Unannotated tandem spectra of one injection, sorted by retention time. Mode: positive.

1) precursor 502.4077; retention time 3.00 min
149.0203 44
195.1237 28
236.1617 15
250.1769 19
269.2486 25
284.2944 100
391.3495 9
402.3611 76
408.3052 11
408.3420 12

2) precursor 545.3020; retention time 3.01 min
119.0854 8
133.0642 5
183.0406 6
229.0013 14
263.1289 10
307.1204 4
397.1989 10
411.1790 6
435.1691 37
531.2745 100

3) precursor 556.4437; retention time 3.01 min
183.0405 1
228.9995 3
371.2285 1
379.1030 1
397.2106 2
419.1822 4
435.1698 13
531.2714 25
545.2789 6
553.2565 100

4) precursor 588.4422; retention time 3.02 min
228.9991 2
397.2043 3
419.1891 4
435.1723 16
531.2737 27
545.2766 5
545.4020 3
553.2584 100
556.2674 4
556.4382 7

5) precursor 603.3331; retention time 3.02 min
59.0627 2
419.1919 2
435.1731 6
531.2794 16
545.2800 3
553.2574 46
556.4442 2
589.3291 100
589.4460 2
603.3409 14

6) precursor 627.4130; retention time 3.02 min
219.1737 43
435.1715 8
531.2784 17
545.2916 2
553.2543 50
556.4614 3
589.3295 100
603.3254 14
603.3572 10
627.4129 22

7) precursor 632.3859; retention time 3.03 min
88.1130 7
219.1740 74
435.1740 8
531.2698 11
545.2850 6
553.2557 49
589.3284 100
603.3415 20
627.4113 29
632.3784 54

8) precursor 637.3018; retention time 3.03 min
219.1751 40
435.1721 14
531.2747 12
553.2576 39
581.2358 10
589.3281 75
603.3314 15
627.4213 18
632.3810 100
637.3070 29

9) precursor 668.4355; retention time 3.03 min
59.0627 18
219.1747 36
435.1734 16
553.2543 62
581.2322 22
589.3280 100
603.3314 33
632.3787 99
637.3115 42
668.4455 46

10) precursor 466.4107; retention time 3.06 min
133.0878 2
149.0226 100
167.0336 11
279.1577 7
301.1388 20
313.1533 2
341.1925 2
391.2838 17
449.3864 7
466.4042 5

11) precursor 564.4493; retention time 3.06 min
149.0216 90
167.0327 30
279.1611 42
301.1432 80
309.2791 38
391.2878 46
449.3840 40
466.4064 48
473.2621 100
473.3664 24

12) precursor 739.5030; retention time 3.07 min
219.1718 3
301.1411 100
309.2820 4
391.2963 2
473.2648 2
564.4446 4
579.2938 15
579.3545 3
579.3874 2
739.4937 68

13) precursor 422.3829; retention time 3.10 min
275.2573 13
301.1435 5
367.2787 100
377.3430 4
383.2514 7
383.3295 12
405.3602 7
412.3026 6
412.4556 12
422.3814 7

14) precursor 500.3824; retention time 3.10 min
275.2590 10
327.2925 6
367.2833 100
383.2630 7
383.3311 13
399.2533 8
405.3537 17
412.2952 9
412.4481 19
500.3890 11

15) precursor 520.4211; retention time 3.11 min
309.2791 55
367.2823 100
383.3264 19
399.2561 11
405.3561 15
412.3119 11
412.4481 18
476.3782 19
500.3742 10
520.4156 19

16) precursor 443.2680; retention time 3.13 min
323.2283 4
327.2222 12
329.2410 12
341.2369 19
345.2311 4
351.3089 100
359.2423 5
383.2422 3
403.3583 5
443.2660 21

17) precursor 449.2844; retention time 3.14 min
59.0631 26
327.2216 32
329.2408 11
341.2362 48
345.2328 12
351.3085 100
359.2461 13
367.2823 24
403.3573 9
443.2675 36

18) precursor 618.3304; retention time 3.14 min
166.0220 3
219.1736 15
384.1896 5
580.3710 1
597.3950 16
602.3568 100
618.3279 66

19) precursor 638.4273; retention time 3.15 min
59.0630 10
219.1736 5
384.1948 3
597.3990 12
602.3559 84
618.3293 100
621.3215 1
638.4296 17

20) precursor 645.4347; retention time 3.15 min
219.1742 3
301.1402 28
367.2771 2
582.2598 2
597.3801 4
597.4093 8
602.3557 90
618.3268 100
638.2907 3
638.4269 27

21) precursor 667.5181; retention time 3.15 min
301.1417 20
327.2193 14
341.2352 15
345.2280 5
597.4017 5
602.3550 39
607.4958 19
618.3296 51
638.4268 13
667.5172 100

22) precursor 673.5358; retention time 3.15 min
327.2198 19
329.2431 100
341.2362 17
345.2325 8
367.2821 19
602.3557 19
607.4982 14
618.3319 24
667.5202 92
673.5341 62

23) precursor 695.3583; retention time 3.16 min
329.2443 100
341.2368 6
351.3091 81
367.2826 17
580.5341 6
602.3569 9
618.3279 12
667.5173 45
673.5350 54
695.3633 20

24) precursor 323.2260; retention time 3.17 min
149.0241 26
150.0259 37
151.0281 50
207.0924 8
281.1647 9
285.2912 8
302.1451 100
302.1953 7
302.3057 35
323.2296 38

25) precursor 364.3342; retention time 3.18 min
253.2491 4
255.2593 10
302.1431 9
323.2243 8
327.0796 6
327.2891 100
329.2942 52
341.2348 40
347.3043 30
359.2482 13

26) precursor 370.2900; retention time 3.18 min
255.2587 12
302.1458 9
327.2879 100
329.2428 15
329.2953 76
341.2346 63
347.3061 40
359.2455 18
364.3249 7
370.2938 45

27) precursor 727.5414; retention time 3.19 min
327.2215 8
383.2487 6
413.2667 9
443.2680 21
471.2562 16
523.3995 5
540.4295 5
607.4942 6
667.5179 100
727.5365 10

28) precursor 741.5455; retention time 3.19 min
327.2207 14
341.2366 4
345.2318 6
383.2476 6
443.2688 20
471.2564 6
607.4979 5
667.5190 100
727.5365 7
741.5438 70

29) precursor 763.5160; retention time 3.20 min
327.2214 6
345.2347 3
383.2465 3
401.2567 3
443.2655 10
471.2558 3
607.4982 3
667.5178 63
727.5388 8
741.5443 100

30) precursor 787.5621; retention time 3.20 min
327.2203 12
383.2461 10
443.2670 50
635.4869 8
653.5001 10
667.5167 71
727.5364 33
741.5425 100
763.5117 37
787.5555 53

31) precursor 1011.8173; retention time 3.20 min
327.2180 6
443.2668 20
635.4933 4
653.5018 5
667.5175 83
727.5370 21
741.5419 26
763.5164 9
787.5592 19
1011.8110 100

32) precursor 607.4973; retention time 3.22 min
301.1412 30
323.2274 13
329.2430 18
341.2365 86
355.2498 1
359.2477 27
364.2515 1
383.2812 2
549.3609 1
607.4938 100

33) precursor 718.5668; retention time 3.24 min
184.0740 1
301.1401 4
323.2278 1
329.2427 3
341.2364 11
359.2460 3
607.3781 27
607.4976 18
660.5516 2
718.5630 100

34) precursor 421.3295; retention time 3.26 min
59.0636 7
169.0271 20
321.1564 5
335.1259 50
335.2403 6
335.2707 4
357.2117 10
357.2341 5
380.2409 5
421.3306 100

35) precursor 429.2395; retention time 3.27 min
59.0631 6
169.0290 16
335.1273 38
357.2211 14
421.1674 7
421.2478 26
421.2805 14
421.3266 100
421.3859 7
429.2424 76

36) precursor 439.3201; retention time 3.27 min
169.0255 35
335.1231 26
356.2133 15
421.2429 19
421.2739 9
421.3292 92
422.2786 21
429.2415 100
429.3001 36
439.3196 89

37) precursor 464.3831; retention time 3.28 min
124.9994 9
169.0248 13
335.1269 11
356.2105 11
421.3162 12
421.3373 15
422.2759 16
429.2434 43
439.3194 75
464.3840 100

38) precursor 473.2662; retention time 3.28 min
59.0626 25
184.0752 6
421.3250 18
422.2687 8
429.2401 23
439.2292 4
439.3181 40
464.3303 5
464.3876 100
473.2633 37

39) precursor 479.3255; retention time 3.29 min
59.0625 22
88.1131 58
89.1158 12
421.3327 19
429.2372 21
439.3199 40
464.3875 100
473.2636 78
473.3617 19
479.3297 35

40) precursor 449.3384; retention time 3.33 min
59.0630 46
121.0284 2
149.0232 100
167.0329 6
279.1584 5
301.1412 2
391.2826 19
449.3401 16

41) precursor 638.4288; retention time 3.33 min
59.0644 4
149.0227 13
219.1734 100
279.1605 5
391.2816 22
449.3356 46
478.3893 53
582.2803 13
597.4005 37
621.2994 5

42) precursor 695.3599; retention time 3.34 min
59.0630 5
337.0230 1
353.1878 5
393.0833 2
525.2003 4
580.5346 1
581.2740 13
637.3195 100
638.3323 2
654.3405 13

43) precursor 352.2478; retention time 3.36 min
59.0639 13
74.0980 100
115.0766 9
128.0902 4
175.1301 4
191.1328 4
195.1181 5
269.1620 5
335.2088 8
335.2867 8

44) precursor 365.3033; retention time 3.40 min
274.9693 5
281.2816 4
284.2942 100
292.9844 5
327.2887 8
333.2734 4
340.3575 4
341.0907 31
341.3076 16
358.3666 100

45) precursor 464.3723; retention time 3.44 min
74.0978 41
147.0626 11
241.1762 13
259.1917 38
337.2122 10
341.0996 17
371.3171 100
385.3325 89
388.3483 14
403.3383 37

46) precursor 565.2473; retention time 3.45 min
259.1900 22
363.1700 31
371.3155 65
385.3312 90
403.3475 18
464.3922 20
475.3053 18
492.4055 41
509.1894 37
565.2485 100

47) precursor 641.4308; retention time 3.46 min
219.1727 49
279.1165 19
363.1697 22
371.3204 40
385.3282 26
453.1207 19
492.4091 18
509.1873 44
565.2527 100
565.3526 26

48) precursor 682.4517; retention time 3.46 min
219.1742 85
371.3218 26
385.3264 32
492.4025 16
509.1839 22
565.2479 100
565.3526 16
641.4285 34
641.4681 23
641.4964 27

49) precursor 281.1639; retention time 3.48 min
121.0294 3
122.0309 3
123.0326 2
149.0230 100
150.0263 44
151.0287 47
206.0913 3
207.0924 7
273.1692 13
281.1651 5

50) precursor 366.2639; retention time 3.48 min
88.1129 100
149.0233 21
150.0264 14
151.0287 17
191.0672 1
207.0914 3
273.1698 3
281.1710 4
281.2066 1
366.2651 5

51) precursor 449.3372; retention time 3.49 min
59.0631 51
149.0228 6
189.0166 1
279.1579 2
301.1415 6
391.2893 7
413.2682 100
449.3394 22

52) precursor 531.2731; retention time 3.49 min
119.0847 46
133.0639 11
135.0800 2
301.1435 4
391.2815 6
397.1992 4
413.2645 100
449.3412 34
478.3907 38
531.2750 36

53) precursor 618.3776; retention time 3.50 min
88.1129 9
391.2907 7
411.1828 8
413.2670 77
449.3412 37
478.3918 37
531.2774 58
531.3779 8
589.3273 100
618.3851 18

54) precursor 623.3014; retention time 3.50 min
301.1481 9
391.2807 10
413.2650 68
413.2937 13
449.3426 27
478.3885 28
531.2799 47
589.3309 100
589.4391 9
618.3835 27

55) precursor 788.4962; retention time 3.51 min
397.2018 10
413.2648 83
449.3353 29
478.3849 32
531.2776 54
589.3224 100
589.4444 10
618.3732 13
623.3092 16
788.4854 23

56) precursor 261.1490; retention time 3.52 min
54.9864 16
56.9689 38
98.9781 100
119.0832 16
140.0003 28
149.0222 9
158.0138 15
195.0186 17
195.0635 10
219.0387 11

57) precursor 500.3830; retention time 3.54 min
149.0230 40
150.0263 38
151.0276 24
168.0372 6
281.1648 7
324.3248 19
369.3850 29
393.2958 100
483.3512 10
500.3836 32

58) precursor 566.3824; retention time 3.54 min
119.0850 9
324.3250 18
369.3827 29
393.2952 100
393.3633 8
483.3571 28
500.3280 11
500.3851 57
500.4171 15
566.3802 9

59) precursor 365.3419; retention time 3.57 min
109.1023 24
149.0222 11
275.2674 7
293.1734 24
293.1953 28
293.2871 8
310.1877 8
310.2328 13
310.3113 100
320.2917 9

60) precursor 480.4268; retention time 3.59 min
88.1131 57
89.1151 29
149.0241 33
167.9936 31
365.2731 25
365.3293 85
391.2833 41
419.3738 68
436.3448 100
436.4017 43

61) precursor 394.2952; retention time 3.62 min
149.0233 6
150.0251 7
151.0282 10
195.1213 5
298.3112 48
301.1405 28
356.3595 5
365.3424 4
383.3335 100
394.2955 17

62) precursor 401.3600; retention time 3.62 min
109.1020 23
127.1108 8
149.0235 7
150.0258 7
151.0306 7
298.3122 28
301.1418 14
365.3436 21
383.3453 100
394.2983 20

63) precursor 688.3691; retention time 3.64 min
149.0222 8
301.1445 6
365.3396 12
383.3461 20
391.2799 11
401.3420 6
423.3455 100
459.2458 7
551.2863 12
671.3428 11

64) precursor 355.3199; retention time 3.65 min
59.0653 79
88.1135 43
123.1230 100
168.0816 30
222.9173 46
227.1997 78
235.2087 36
279.1757 39
338.2184 76
338.3346 43

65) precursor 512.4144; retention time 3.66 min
133.0846 7
181.0276 9
267.2696 15
327.1988 13
341.3044 100
359.3148 65
376.3442 14
447.2887 78
464.3197 15
464.3682 15

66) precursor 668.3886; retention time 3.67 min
341.3051 20
353.1838 6
359.3167 14
447.2856 19
464.3792 6
512.3522 5
512.4155 14
595.2949 10
651.3544 100
668.3848 16

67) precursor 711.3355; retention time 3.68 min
59.0628 8
329.0963 2
409.0600 2
485.1008 1
541.1574 11
597.2178 33
651.3594 8
653.2826 100
670.3124 17
711.3360 63

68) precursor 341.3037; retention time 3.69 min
137.0649 6
165.0608 7
183.0679 4
256.2633 28
312.1852 6
312.2333 6
312.2663 4
312.3255 100
312.3611 4
341.3012 30

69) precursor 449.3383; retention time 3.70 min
59.0631 100
312.3268 5
341.0957 2
359.2088 1
359.3698 3
381.2975 14
395.2629 1
395.3912 9
412.2944 2
449.3381 27

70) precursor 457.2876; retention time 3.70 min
312.3270 9
341.3111 7
355.2499 3
359.3697 8
381.2944 25
395.3860 18
401.2244 10
412.2901 4
449.3375 100
457.2837 12

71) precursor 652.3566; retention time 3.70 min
312.3258 11
345.1609 8
381.2968 32
395.3881 16
401.2263 12
449.3376 100
457.2901 21
579.2667 9
635.3250 86
652.3618 11

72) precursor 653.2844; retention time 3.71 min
381.2985 17
395.3907 10
449.3373 65
457.2910 10
523.2036 14
579.2679 12
597.2269 10
635.3262 100
636.3246 29
653.2820 40

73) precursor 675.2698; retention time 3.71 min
381.2984 13
449.3383 55
523.1951 13
541.1521 15
579.2559 15
597.2236 19
635.3240 100
636.3336 44
653.2853 82
675.2662 77

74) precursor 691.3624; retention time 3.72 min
301.1412 35
413.2668 100
449.3383 7
523.1960 2
579.2623 3
597.2167 2
635.3275 12
636.3303 5
653.2833 10
675.2645 24

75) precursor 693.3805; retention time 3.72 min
59.0626 4
301.1417 31
413.2668 100
414.2693 5
415.2697 5
635.3286 6
653.2798 5
675.2700 13
691.4197 27
693.3824 40

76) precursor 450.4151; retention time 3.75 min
59.0623 33
60.0641 4
60.0822 2
149.0231 1
151.0956 2
301.1424 5
347.3155 5
391.2868 5
413.2668 100
429.2375 13

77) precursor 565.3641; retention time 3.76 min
301.1379 4
311.2965 4
347.3151 11
391.2783 5
413.2666 100
429.2374 8
429.3077 4
450.3507 21
478.3469 5
478.3916 97

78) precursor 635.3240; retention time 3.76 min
391.2839 6
413.2666 100
429.2386 11
450.3301 6
450.3508 17
478.2351 3
478.3924 85
523.2043 5
565.3745 12
565.4334 4

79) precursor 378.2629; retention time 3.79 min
100.1129 5
279.0947 23
302.1457 15
310.2596 5
310.3105 98
343.1404 5
343.2664 20
361.3332 5
366.2015 6
366.2646 100

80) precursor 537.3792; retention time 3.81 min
239.2377 24
310.3106 82
366.2618 60
378.2998 31
385.2984 86
403.3098 61
458.2340 22
458.2621 22
458.3568 100
458.4209 34

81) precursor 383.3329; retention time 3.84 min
157.1048 2
301.1418 48
314.1503 3
319.2934 2
319.3086 2
331.2112 15
336.1296 6
336.2119 2
336.3282 10
383.3304 100

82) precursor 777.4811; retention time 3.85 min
149.0229 17
179.1055 18
219.1739 84
279.1585 35
383.3305 18
391.2833 100
524.2753 26
592.2650 10
648.3265 57
777.4832 84

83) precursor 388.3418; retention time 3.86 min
57.0720 8
111.0449 11
129.0536 45
147.0654 46
241.1801 21
259.1899 27
311.2927 8
371.2209 10
371.2408 8
371.3188 100

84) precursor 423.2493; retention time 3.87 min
147.0649 9
241.1811 9
259.1899 24
371.2256 16
371.3162 100
388.2388 6
388.2648 12
388.3440 9
405.3500 6
423.2506 53

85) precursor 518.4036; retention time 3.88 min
159.0649 100
313.2727 27
371.3176 50
381.2997 83
388.3337 11
423.2493 77
423.3310 58
423.3706 19
441.3208 30
483.3690 80

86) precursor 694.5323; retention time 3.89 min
159.0659 7
313.2754 5
381.2998 18
423.2500 7
441.3174 5
483.3676 14
518.3788 15
518.4197 4
579.5328 100
694.5374 27

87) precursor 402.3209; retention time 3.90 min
59.0617 3
123.0853 3
129.0538 5
193.1993 6
351.2155 23
351.2773 25
351.3012 15
351.3259 28
385.2958 55
402.3177 100

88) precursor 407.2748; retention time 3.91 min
59.0650 6
129.1009 14
136.9754 7
351.2907 64
351.3423 26
363.2722 12
385.2874 12
385.3326 22
402.3232 100
402.3842 17

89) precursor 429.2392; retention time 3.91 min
59.0623 8
301.1466 6
351.2196 9
385.3027 12
385.3405 8
402.2908 6
402.3210 83
407.2780 26
407.3385 6
429.2430 100

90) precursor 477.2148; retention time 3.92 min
165.0302 29
183.0428 39
229.0024 77
385.2942 15
402.3226 37
417.1588 20
429.2415 95
435.1730 100
464.3750 24
477.2215 68

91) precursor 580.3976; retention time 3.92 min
119.0856 39
183.0405 31
229.0004 69
301.1425 55
302.1439 52
429.2406 54
435.1677 100
477.2201 58
563.3753 37
580.3993 43

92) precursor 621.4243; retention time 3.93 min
229.0037 37
301.1399 99
302.1456 97
429.2314 49
435.1717 78
477.2186 45
477.3683 25
563.3790 83
580.4005 68
621.4210 100

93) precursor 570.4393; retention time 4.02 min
177.0900 74
307.1098 6
363.1702 18
371.2094 11
419.2338 11
430.3885 58
475.3008 25
492.3219 6
492.4029 65
570.4365 100

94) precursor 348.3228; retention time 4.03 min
113.0594 42
182.1558 24
194.1559 21
239.2319 40
265.1994 21
313.2772 100
330.9997 42
331.1870 23
331.2909 78
331.3005 16

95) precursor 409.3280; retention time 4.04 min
149.0231 100
150.0268 50
167.0326 17
168.0372 8
279.1575 5
280.1603 8
313.2780 5
348.3255 36
392.2881 43
409.3285 38

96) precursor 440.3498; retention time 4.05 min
149.0237 89
150.0262 48
167.0326 16
280.1658 15
303.2903 56
348.3277 30
392.2898 100
409.3300 66
423.3792 14
440.3540 24

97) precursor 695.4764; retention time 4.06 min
219.1745 43
303.2874 15
392.2873 21
409.3315 15
440.3194 18
508.3420 12
508.4574 19
580.5352 100
678.4468 12
695.4703 21

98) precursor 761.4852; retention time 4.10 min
179.1060 4
203.1426 1
219.1744 78
326.3432 1
632.3345 1
688.3947 3
744.4610 10
761.4865 100

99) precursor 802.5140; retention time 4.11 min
59.0627 6
179.1065 1
219.1744 23
632.3257 1
688.3980 1
744.4617 4
761.4875 48
799.9494 1
802.5133 100

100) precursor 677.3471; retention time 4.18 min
59.0628 36
259.1908 10
313.2734 13
371.3134 52
429.2408 49
458.4123 19
497.3847 31
532.3667 12
532.4276 10
677.3526 100

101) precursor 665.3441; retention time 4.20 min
119.0849 48
131.0858 6
133.0647 58
235.1470 12
237.1645 49
279.1263 11
307.1200 6
411.1806 20
441.2119 4
665.3501 100

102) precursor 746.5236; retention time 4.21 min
163.1111 5
164.1150 2
203.1425 1
219.1743 100
220.1779 50
665.3499 4
665.4787 1
673.4061 4
729.4656 23
744.1116 1

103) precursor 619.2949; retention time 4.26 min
117.0100 1
325.3087 6
361.1547 2
383.3547 3
400.2533 2
400.3789 51
533.2209 1
563.2278 4
589.2826 13
619.2932 100

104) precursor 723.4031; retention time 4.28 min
59.0630 8
219.1739 2
400.3786 12
563.2290 4
589.2856 13
619.2922 100
619.4152 5
619.4650 7
706.4735 2
723.3992 81

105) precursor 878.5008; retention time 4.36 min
184.0735 2
385.2693 1
577.3911 7
594.4416 10
635.3311 1
635.4431 23
635.5272 1
693.4887 84
878.4979 100

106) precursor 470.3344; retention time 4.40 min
149.0231 23
251.2401 7
252.2417 9
312.3270 100
419.2456 7
419.3192 51
419.3744 14
421.3724 12
453.3102 13
470.3354 39

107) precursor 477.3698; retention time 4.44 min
59.0633 11
174.1474 5
311.2943 15
409.3631 3
409.4045 3
427.3824 13
444.2705 3
444.3275 6
444.4047 100
477.3756 29

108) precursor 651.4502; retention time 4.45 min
130.0249 7
198.0870 61
219.1744 47
311.2966 6
416.2551 58
444.4040 42
477.3145 9
477.3792 42
634.4294 8
651.4511 100

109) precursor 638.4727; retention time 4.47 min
301.1396 16
321.0296 2
360.3264 1
377.0905 4
441.2946 1
509.1850 1
621.3115 100
638.4742 5

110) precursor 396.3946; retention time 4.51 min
59.0625 39
163.0722 15
301.1379 6
303.3018 9
321.3145 14
338.3413 100
341.0895 6
341.3603 6
343.1455 5
360.3243 44

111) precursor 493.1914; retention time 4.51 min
147.0207 8
147.1164 5
165.0313 8
223.0525 12
229.0044 5
305.0320 5
361.0990 10
417.1605 100
473.2223 44
493.1908 52

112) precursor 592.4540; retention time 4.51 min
147.1178 4
159.0811 6
223.0506 21
241.0643 12
305.0352 6
361.1002 8
417.1598 92
473.2230 36
493.1884 100
592.4519 73

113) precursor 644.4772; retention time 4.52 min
223.0522 9
241.0622 6
361.0985 7
417.1579 55
473.2264 22
493.1889 52
493.3240 3
592.3207 4
592.4509 100
627.4160 5

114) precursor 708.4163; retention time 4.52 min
88.1128 9
184.0733 3
417.1606 2
473.2263 1
493.1921 3
592.4538 6
644.2969 6
644.4690 1
679.3650 100
708.4189 52

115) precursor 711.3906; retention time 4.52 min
59.0622 2
184.0734 6
417.1604 1
592.4495 6
644.2974 6
679.3642 100
690.4981 3
708.4166 81
708.4961 59
711.3956 18

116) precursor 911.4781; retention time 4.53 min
184.0730 7
385.2744 66
679.3655 80
708.4167 79
708.4915 52
711.3917 25
774.5065 34
774.5861 5
867.5196 45
911.4818 100

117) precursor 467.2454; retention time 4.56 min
229.0023 3
279.1109 2
361.0936 2
411.3814 1
417.1596 100
429.2363 1
434.1898 1
451.3763 71
467.2406 32

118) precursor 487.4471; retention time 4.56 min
59.0628 10
223.0535 2
361.1023 3
411.3843 2
417.1555 100
433.3922 2
451.3759 58
467.2451 43
467.3515 8
487.4436 6

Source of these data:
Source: Mus musculus
Time: 1 year old
Genotype: Abca1/Abcg1 double knockout, rod specific
Material: retinal tissue
Project: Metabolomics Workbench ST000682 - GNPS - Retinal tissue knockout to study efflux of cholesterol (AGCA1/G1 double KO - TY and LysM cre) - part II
